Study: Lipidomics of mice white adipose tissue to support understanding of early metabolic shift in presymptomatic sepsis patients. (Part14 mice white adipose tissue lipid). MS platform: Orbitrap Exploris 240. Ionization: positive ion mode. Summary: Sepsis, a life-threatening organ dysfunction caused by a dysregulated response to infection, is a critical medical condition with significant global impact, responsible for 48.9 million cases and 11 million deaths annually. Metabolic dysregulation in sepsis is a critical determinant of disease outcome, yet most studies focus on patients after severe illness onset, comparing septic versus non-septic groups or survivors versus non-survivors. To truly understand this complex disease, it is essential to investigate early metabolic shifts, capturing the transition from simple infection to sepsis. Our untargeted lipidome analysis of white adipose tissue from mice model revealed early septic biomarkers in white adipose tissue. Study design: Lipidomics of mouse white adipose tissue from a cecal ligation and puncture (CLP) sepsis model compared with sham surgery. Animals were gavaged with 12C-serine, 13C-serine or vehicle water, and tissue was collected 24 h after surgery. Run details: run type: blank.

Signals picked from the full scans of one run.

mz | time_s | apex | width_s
447.118 | 1027 | 6.2e4 | 58
840.625 | 1027 | 6.2e4 | 13
663.167 | 1027 | 5.9e4 | 9
953.580 | 1028 | 5.3e4 | 7
508.457 | 1028 | 5.0e4 | 9
535.335 | 1029 | 6.8e4 | 22
469.296 | 1029 | 5.8e4 | 32
604.456 | 1029 | 5.0e4 | 11
985.729 | 1030 | 8.4e4 | 9
666.001 | 1030 | 7.0e4 | 27
799.587 | 1030 | 6.6e4 | 8
1188.377 | 1030 | 5.0e4 | 7
779.237 | 1031 | 9.1e4 | 16
718.530 | 1031 | 7.2e4 | 10
477.302 | 1031 | 6.1e4 | 16
346.881 | 1031 | 4.9e4 | 8
836.218 | 1031 | 6.1e4 | 13
965.713 | 1031 | 5.6e4 | 11
911.804 | 1031 | 5.4e4 | 5
701.409 | 1031 | 5.1e4 | 4
922.880 | 1032 | 1.7e5 | 4
901.763 | 1032 | 1.6e5 | 4
906.849 | 1032 | 1.2e5 | 5
803.591 | 1032 | 9.6e4 | 14
836.623 | 1032 | 8.5e4 | 19
909.867 | 1032 | 7.6e4 | 5
786.702 | 1032 | 6.2e4 | 5
674.504 | 1032 | 6.0e4 | 22
695.521 | 1032 | 5.7e4 | 5
963.912 | 1032 | 5.3e4 | 4
673.494 | 1032 | 5.0e4 | 8
719.537 | 1033 | 6.5e4 | 10
895.334 | 1033 | 5.9e4 | 9
1014.753 | 1033 | 5.3e4 | 9
1021.702 | 1033 | 5.2e4 | 11
775.565 | 1033 | 7.5e4 | 24
830.609 | 1033 | 6.6e4 | 12
573.360 | 1033 | 6.5e4 | 36
672.527 | 1033 | 6.2e4 | 29
788.578 | 1033 | 6.1e4 | 11
953.041 | 1033 | 5.8e4 | 32
906.259 | 1033 | 5.5e4 | 17
796.744 | 1034 | 6.6e4 | 5
806.593 | 1034 | 5.0e4 | 9
818.596 | 1035 | 7.9e4 | 5
743.546 | 1035 | 6.7e4 | 14
983.717 | 1035 | 6.4e4 | 4
792.574 | 1036 | 5.9e4 | 15
464.431 | 1036 | 5.7e4 | 25
631.393 | 1036 | 5.2e4 | 23
1100.812 | 1036 | 5.0e4 | 5
772.569 | 1037 | 9.7e4 | 5
801.587 | 1037 | 9.4e4 | 9
899.803 | 1037 | 7.2e4 | 5
847.619 | 1037 | 6.5e4 | 6
565.855 | 1037 | 6.2e4 | 14
999.291 | 1037 | 5.7e4 | 11
755.553 | 1037 | 5.6e4 | 7
663.167 | 1037 | 5.1e4 | 7
656.495 | 1037 | 5.0e4 | 9
894.848 | 1037 | 1.1e5 | 9
701.861 | 1037 | 9.3e4 | 80
604.456 | 1037 | 5.9e4 | 6
894.661 | 1037 | 5.3e4 | 12
523.205 | 1037 | 5.1e4 | 10
909.555 | 1037 | 5.0e4 | 20
914.677 | 1038 | 6.4e4 | 21
551.345 | 1038 | 6.1e4 | 11
892.298 | 1038 | 5.8e4 | 17
951.913 | 1038 | 5.7e4 | 7
1101.314 | 1038 | 5.5e4 | 7
953.582 | 1039 | 6.3e4 | 32
803.589 | 1039 | 6.2e4 | 7
840.624 | 1039 | 7.6e4 | 7
819.598 | 1039 | 5.3e4 | 5
837.291 | 1040 | 8.6e4 | 28
835.619 | 1040 | 8.0e4 | 13
557.446 | 1040 | 7.3e4 | 91
796.583 | 1041 | 8.8e4 | 7
753.561 | 1041 | 7.7e4 | 32
579.362 | 1041 | 5.8e4 | 7
491.309 | 1041 | 5.1e4 | 10
791.589 | 1041 | 7.4e4 | 18
661.495 | 1041 | 7.0e4 | 41
628.464 | 1041 | 6.5e4 | 49
956.708 | 1041 | 6.4e4 | 7
927.688 | 1042 | 7.6e4 | 29
779.236 | 1043 | 8.9e4 | 21
817.276 | 1043 | 7.5e4 | 20
780.571 | 1043 | 6.2e4 | 10
847.619 | 1043 | 5.5e4 | 3
788.576 | 1043 | 6.8e4 | 14
623.804 | 1044 | 6.8e4 | 19
855.972 | 1044 | 5.3e4 | 4
772.569 | 1045 | 5.7e4 | 14
549.918 | 1045 | 5.5e4 | 11
767.562 | 1045 | 6.6e4 | 21
571.429 | 1045 | 6.4e4 | 44
494.442 | 1045 | 5.8e4 | 54
212.143 | 1045 | 5.5e4 | 15
913.820 | 1046 | 1.9e5 | 5
950.911 | 1046 | 9.6e4 | 7
875.651 | 1046 | 7.4e4 | 16
615.454 | 1046 | 7.0e4 | 24
663.166 | 1046 | 5.9e4 | 7
929.793 | 1047 | 1.1e5 | 4
777.576 | 1047 | 7.6e4 | 37
554.427 | 1047 | 7.1e4 | 59
934.879 | 1047 | 6.6e4 | 7
714.528 | 1047 | 6.3e4 | 7
565.855 | 1047 | 5.7e4 | 11
891.648 | 1047 | 5.6e4 | 6
779.580 | 1047 | 7.2e4 | 9
604.456 | 1047 | 7.0e4 | 8
585.443 | 1047 | 6.4e4 | 6
529.414 | 1047 | 6.1e4 | 7
460.365 | 1047 | 6.1e4 | 17
985.731 | 1048 | 6.2e4 | 14
800.717 | 1048 | 4.9e4 | 11
687.507 | 1049 | 7.2e4 | 21
914.347 | 1049 | 6.6e4 | 14
480.157 | 1049 | 5.6e4 | 11
723.582 | 1049 | 5.0e4 | 40
751.558 | 1049 | 9.4e4 | 124
659.481 | 1049 | 6.6e4 | 59
672.526 | 1049 | 6.0e4 | 4
584.359 | 1049 | 5.5e4 | 5
801.589 | 1050 | 8.4e4 | 17
256.300 | 1050 | 5.5e4 | 15
850.628 | 1050 | 5.2e4 | 5
836.218 | 1050 | 5.0e4 | 7
978.943 | 1050 | 1.1e5 | 9
927.836 | 1050 | 7.2e4 | 6
766.563 | 1050 | 6.5e4 | 7
280.890 | 1050 | 6.3e4 | 8
643.151 | 1050 | 5.9e4 | 16
786.576 | 1051 | 5.6e4 | 11
746.561 | 1052 | 9.1e4 | 34
578.437 | 1052 | 7.2e4 | 25
757.555 | 1052 | 6.3e4 | 16
656.495 | 1052 | 5.2e4 | 18
922.880 | 1052 | 1.3e5 | 8
979.946 | 1052 | 8.1e4 | 5
784.574 | 1052 | 6.8e4 | 19
1101.316 | 1052 | 6.6e4 | 49
569.434 | 1052 | 5.9e4 | 21
898.667 | 1053 | 7.2e4 | 63
732.447 | 1053 | 6.1e4 | 57
865.528 | 1053 | 6.0e4 | 24
604.791 | 1053 | 5.3e4 | 28
820.601 | 1054 | 6.0e4 | 15
614.409 | 1054 | 5.4e4 | 19
579.362 | 1054 | 5.4e4 | 6
914.678 | 1054 | 8.0e4 | 5
753.564 | 1054 | 7.1e4 | 4
595.372 | 1054 | 6.7e4 | 18
895.000 | 1054 | 6.1e4 | 20
672.491 | 1054 | 5.9e4 | 16
298.083 | 1054 | 5.8e4 | 42
853.250 | 1054 | 5.6e4 | 23
281.052 | 1054 | 5.3e4 | 12
557.348 | 1055 | 6.4e4 | 44
934.028 | 1055 | 5.3e4 | 7
820.277 | 1056 | 7.4e4 | 23
838.614 | 1056 | 6.2e4 | 5
836.218 | 1056 | 6.1e4 | 6
537.147 | 1056 | 5.6e4 | 5
762.562 | 1056 | 7.4e4 | 11
832.607 | 1056 | 7.0e4 | 40
840.625 | 1056 | 6.5e4 | 11
695.524 | 1056 | 6.0e4 | 5
745.456 | 1056 | 5.8e4 | 14
953.375 | 1056 | 5.5e4 | 12
480.426 | 1056 | 5.4e4 | 48
516.374 | 1056 | 5.1e4 | 15
788.579 | 1057 | 8.9e4 | 7
782.582 | 1057 | 7.9e4 | 40
875.986 | 1057 | 6.7e4 | 30
464.431 | 1057 | 6.0e4 | 54
541.451 | 1057 | 5.2e4 | 24
735.537 | 1057 | 5.0e4 | 5
803.589 | 1058 | 8.8e4 | 15
636.980 | 1058 | 6.9e4 | 72
488.301 | 1058 | 6.4e4 | 36
734.527 | 1058 | 6.4e4 | 10
604.456 | 1058 | 5.8e4 | 11
403.353 | 1058 | 5.7e4 | 13
775.066 | 1058 | 5.4e4 | 5
780.233 | 1058 | 5.2e4 | 7
848.626 | 1058 | 5.2e4 | 5
673.414 | 1058 | 5.1e4 | 15
733.547 | 1058 | 8.2e4 | 32
895.335 | 1058 | 6.7e4 | 5
983.715 | 1058 | 5.3e4 | 8
762.181 | 1059 | 6.4e4 | 12
631.895 | 1059 | 5.8e4 | 12
369.429 | 1059 | 5.5e4 | 34
663.166 | 1059 | 5.4e4 | 5
1014.752 | 1059 | 5.4e4 | 8
936.895 | 1060 | 1.8e5 | 7
